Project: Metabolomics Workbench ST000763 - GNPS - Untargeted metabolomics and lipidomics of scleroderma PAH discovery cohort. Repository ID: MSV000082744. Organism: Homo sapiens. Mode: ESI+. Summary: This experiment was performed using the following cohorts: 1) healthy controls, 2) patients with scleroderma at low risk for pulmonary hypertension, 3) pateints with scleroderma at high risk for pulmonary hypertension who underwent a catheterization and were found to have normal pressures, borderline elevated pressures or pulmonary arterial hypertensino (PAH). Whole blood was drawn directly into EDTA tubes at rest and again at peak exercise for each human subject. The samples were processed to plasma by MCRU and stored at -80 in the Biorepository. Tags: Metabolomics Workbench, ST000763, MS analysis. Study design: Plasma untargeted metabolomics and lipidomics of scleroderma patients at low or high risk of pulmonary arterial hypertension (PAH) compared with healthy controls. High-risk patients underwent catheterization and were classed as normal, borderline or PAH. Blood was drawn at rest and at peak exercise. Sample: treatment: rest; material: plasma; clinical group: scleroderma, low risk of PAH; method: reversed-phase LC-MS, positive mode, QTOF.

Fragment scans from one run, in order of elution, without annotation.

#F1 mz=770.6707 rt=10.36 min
strong (>30%): 770.6810
medium (5-30%): 100.1118 184.0708
weak (<5%): 83.0844 342.1786

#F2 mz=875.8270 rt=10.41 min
strong (>30%): 575.5026 576.5050 577.5175 578.5201 601.5172 602.5209
medium (5-30%): 551.5020 552.5056 573.4858 574.4892 579.5324 580.5359 603.5334 604.5352 840.7482 858.7596
weak (<5%): 313.2739

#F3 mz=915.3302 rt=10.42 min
strong (>30%): 610.8718 611.8775 915.3309
medium (5-30%): 612.8834 613.8872
weak (<5%): 609.8654

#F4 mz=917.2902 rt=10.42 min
strong (>30%): 612.8834 613.8905
medium (5-30%): 611.8806 614.8915

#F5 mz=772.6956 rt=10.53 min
strong (>30%): 100.1127 772.6943
weak (<5%): 83.0874 184.0723 343.1984 344.1976

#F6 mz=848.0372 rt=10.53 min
strong (>30%): 551.5054 602.5585 830.8464
medium (5-30%): 184.0679 548.5718 549.4714 573.4896 574.4905 576.4966 760.5711 760.6003 830.7652 830.8245

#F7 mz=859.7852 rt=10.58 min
strong (>30%): 577.5143 859.7738
medium (5-30%): 560.5061 563.5439 564.5360 575.5009 579.5320 586.5227 603.5314 758.5683
weak (<5%): 313.2755 561.5126 562.5261 600.5045 601.5119 605.5596 786.6035 841.7573 842.7520

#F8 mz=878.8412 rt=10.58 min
strong (>30%): 576.5048 577.5113 578.5192 579.5231 604.5351 605.5388
medium (5-30%): 575.5009 580.5342 581.5381 603.5303 606.5498 607.5562 861.7749
weak (<5%): 549.4861

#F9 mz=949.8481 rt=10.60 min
strong (>30%): 612.8848 613.9014 644.9413 645.9449
medium (5-30%): 88.1151 102.1297 613.8743

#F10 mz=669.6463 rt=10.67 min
strong (>30%): 370.3542 371.3577 372.3608
medium (5-30%): 369.3508

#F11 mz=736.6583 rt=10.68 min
strong (>30%): 88.0771 736.6581
medium (5-30%): 88.1136
weak (<5%): 116.1440 179.0014 431.2790 701.5666 701.5913

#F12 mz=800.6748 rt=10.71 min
strong (>30%): 800.6669
medium (5-30%): 184.0730 369.3550 699.5980
weak (<5%): 83.0850 100.1148 185.0754 369.3359 370.3623 392.2865 544.4279 601.5249 698.5892 742.5848 783.5402

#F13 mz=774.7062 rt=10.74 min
strong (>30%): 774.7094
medium (5-30%): 100.1128
weak (<5%): 83.0874 184.0738 345.2055 633.5171

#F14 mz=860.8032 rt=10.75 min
strong (>30%): 561.5206 563.5385 587.5377 860.7963
medium (5-30%): 575.4920 589.5514 601.5160 843.7776
weak (<5%): 537.5248 565.5555 573.4977 759.5764

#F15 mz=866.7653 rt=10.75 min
strong (>30%): 565.5156 579.5319 593.5454
medium (5-30%): 551.4943
weak (<5%): 551.5159

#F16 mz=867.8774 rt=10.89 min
strong (>30%): 579.5330 580.5361

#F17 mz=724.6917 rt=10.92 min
strong (>30%): 100.1129 724.6883
medium (5-30%): 74.0989 361.2732 369.3559 664.4427
weak (<5%): 356.2587 364.2632 369.3394 370.3505 370.3657 425.4108 583.4892 609.5170 609.5728 663.4635 664.4736 707.5115

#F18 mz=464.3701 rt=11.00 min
strong (>30%): 74.0985 343.0194 431.0864 447.1164 464.3645
medium (5-30%): 88.0760 207.0308 447.1439

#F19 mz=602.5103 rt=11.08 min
strong (>30%): 88.1135 602.5174
medium (5-30%): 88.0779

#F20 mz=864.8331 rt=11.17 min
strong (>30%): 565.5541 591.5673 864.8287
medium (5-30%): 563.5410 577.5195 579.5312 593.5858 619.6071 847.8102
weak (<5%): 549.4932 621.6147

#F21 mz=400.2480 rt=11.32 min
strong (>30%): 88.1132 400.2479
medium (5-30%): 74.0991 88.0765 339.9683
weak (<5%): 383.2212 383.2788

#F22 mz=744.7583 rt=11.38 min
strong (>30%): 447.4890 727.7304 744.7604
medium (5-30%): 184.0727 279.2292 464.5164 603.5275
weak (<5%): 97.1043 503.4856 517.4907 517.5079 615.5952

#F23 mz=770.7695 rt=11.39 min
strong (>30%): 753.7422 770.7699
medium (5-30%): 184.0712 447.4878 473.5055 475.5199
weak (<5%): 125.1321 543.5157 629.5507

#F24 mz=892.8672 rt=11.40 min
strong (>30%): 593.5851 619.5965 892.8636
medium (5-30%): 549.4816 577.5159 591.5670 621.6169 647.6339 827.6577 857.7049 875.8394

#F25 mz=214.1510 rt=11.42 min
strong (>30%): 113.0354 113.9509 127.0860 154.9803 172.9864 197.1281 214.1544
medium (5-30%): 69.9634 71.9421 85.0401 112.9676 127.0387 131.0840 153.9963 155.0816 172.1031 197.1505
weak (<5%): 54.9391 88.1138 172.0574

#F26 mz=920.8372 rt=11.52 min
strong (>30%): 623.5729 920.8423
medium (5-30%): 369.3513 647.5760

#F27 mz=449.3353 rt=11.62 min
strong (>30%): 59.0631 449.3380
medium (5-30%): 366.2102
weak (<5%): 88.1137 350.3454 366.1856 389.0234

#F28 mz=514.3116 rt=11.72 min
strong (>30%): 514.3132
medium (5-30%): 100.1133 119.0835 415.2090
weak (<5%): 83.0844 88.1134 413.2661 413.2782

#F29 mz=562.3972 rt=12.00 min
strong (>30%): 562.3970
medium (5-30%): 88.1133
weak (<5%): 88.0775 100.1141 479.2747

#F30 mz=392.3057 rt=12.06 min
strong (>30%): 149.0233 150.0262
medium (5-30%): 167.0337 168.0372 280.1625

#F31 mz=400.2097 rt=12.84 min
strong (>30%): 88.1136
medium (5-30%): 74.0985 88.0767 339.9760 363.9088 383.2739
weak (<5%): 220.9176

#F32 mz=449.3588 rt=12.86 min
strong (>30%): 59.0637
medium (5-30%): 349.1931 350.3308 362.2219 366.1641 388.9431 389.0168 389.2311 431.0821

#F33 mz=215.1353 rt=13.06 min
strong (>30%): 113.9514 154.9773
medium (5-30%): 69.9630 71.9427 131.0818 131.9609 173.1285 174.0083 215.1339
weak (<5%): 89.0370 155.9968 173.0948 198.1329

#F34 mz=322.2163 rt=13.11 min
strong (>30%): 239.1504 262.9808 322.2207
medium (5-30%): 84.0824 88.1143 97.9911 100.1134 104.9926 158.0114 158.0478 197.1002 221.1233 280.1351 280.1662
weak (<5%): 179.0443 202.0423 218.0726 218.1042 221.0913 238.1505 239.1842 261.9019 261.9811 262.1566 280.2272 287.1481 305.2078 305.2435

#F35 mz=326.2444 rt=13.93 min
strong (>30%): 88.1133 326.2447
medium (5-30%): 88.0776 100.1131 171.1112 181.0139 205.9789 224.1424 225.0854 239.1462 265.9582 265.9896 266.0318 309.1584 309.2289
weak (<5%): 84.0820 89.1170 266.9845 284.1965

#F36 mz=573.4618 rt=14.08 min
strong (>30%): 573.4625
medium (5-30%): 59.0618 513.2202
weak (<5%): 100.1123 102.1301 182.1702 261.1158 335.1220 407.2415 437.2130 453.1805 455.2238 490.2451

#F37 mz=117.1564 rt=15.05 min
strong (>30%): 74.0984 75.1016
medium (5-30%): 58.0678 73.0855
weak (<5%): 59.0709

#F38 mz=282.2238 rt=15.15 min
strong (>30%): 162.0064 180.9782 199.1465 223.1064
medium (5-30%): 84.0825 88.1132 101.9501 102.9694 127.0852 139.0122 180.1106 181.0596 181.0972 181.1346 183.1114 183.1516 195.1168 198.0884 198.1001 222.0608 222.1291 222.1553 223.1452 240.1340 240.1675 241.0342 265.1406 265.1641

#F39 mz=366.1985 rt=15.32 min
strong (>30%): 88.1135 279.0926 366.2003
medium (5-30%): 201.0466
weak (<5%): 223.1070

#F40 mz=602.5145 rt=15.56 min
strong (>30%): 88.0773 88.1132
medium (5-30%): 525.2324
weak (<5%): 100.1135 503.3166

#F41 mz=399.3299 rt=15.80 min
strong (>30%): 256.9609 338.9671 381.3137
medium (5-30%): 59.0636 88.1133 100.1136 102.1275 128.9527 173.0963 199.0747 278.9433 299.1593 312.1927 339.1053 339.1605 382.2013
weak (<5%): 116.1426

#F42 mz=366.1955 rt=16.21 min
strong (>30%): 279.0926 366.2000
medium (5-30%): 88.1138 201.0453 263.0162 296.9158
weak (<5%): 282.1769

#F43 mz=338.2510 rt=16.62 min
strong (>30%): 100.1133 338.2487
medium (5-30%): 83.0878 84.0826 88.1141 170.0853 239.1406 254.1508 254.1849 255.1332 255.1531 277.9561 296.1588 296.1986
weak (<5%): 88.0775 101.0596 158.0096 195.0774 211.1383 237.1289 237.1397 278.1504

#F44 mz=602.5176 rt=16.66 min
strong (>30%): 88.0771 88.1130
medium (5-30%): 537.2540
weak (<5%): 100.1139 507.1531 525.2115

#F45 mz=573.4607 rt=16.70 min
strong (>30%): 573.4662
medium (5-30%): 59.0631
weak (<5%): 183.1170 215.1261 253.9865 261.1075 261.1235 412.3521 413.2606 415.2735 437.2048 453.1677 453.2008 455.2170 455.2309 474.2470 485.2210 513.1269 513.1979 513.2267 522.3041

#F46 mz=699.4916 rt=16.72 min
strong (>30%): 699.4894
medium (5-30%): 579.5305 601.5163
weak (<5%): 309.1384 429.2423

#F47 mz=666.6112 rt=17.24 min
strong (>30%): 369.3504 666.6116
medium (5-30%): 631.5354

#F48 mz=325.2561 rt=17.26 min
strong (>30%): 88.1141
medium (5-30%): 84.0813 127.0895 180.1709 180.9734 181.0587 196.1090 204.9413 208.1708 210.1629 222.9719 223.1073 224.1081 224.1759 226.1173 226.1797 238.1590 241.1617 242.1083 242.1892 247.0538 264.9947 265.0146 265.9851 283.1665 308.1513
weak (<5%): 126.0607 308.2657

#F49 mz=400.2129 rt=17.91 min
strong (>30%): 88.0772 88.1137
medium (5-30%): 74.0984 100.1094 164.9234 234.0800 339.8731 340.0006 383.2783
weak (<5%): 278.8518 317.1561 341.1844

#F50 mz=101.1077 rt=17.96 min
strong (>30%): 55.0573 56.0610 59.0634 84.0910
medium (5-30%): 83.0872

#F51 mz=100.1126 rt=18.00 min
strong (>30%): 55.0583 83.0882 100.1147
weak (<5%): 53.0423
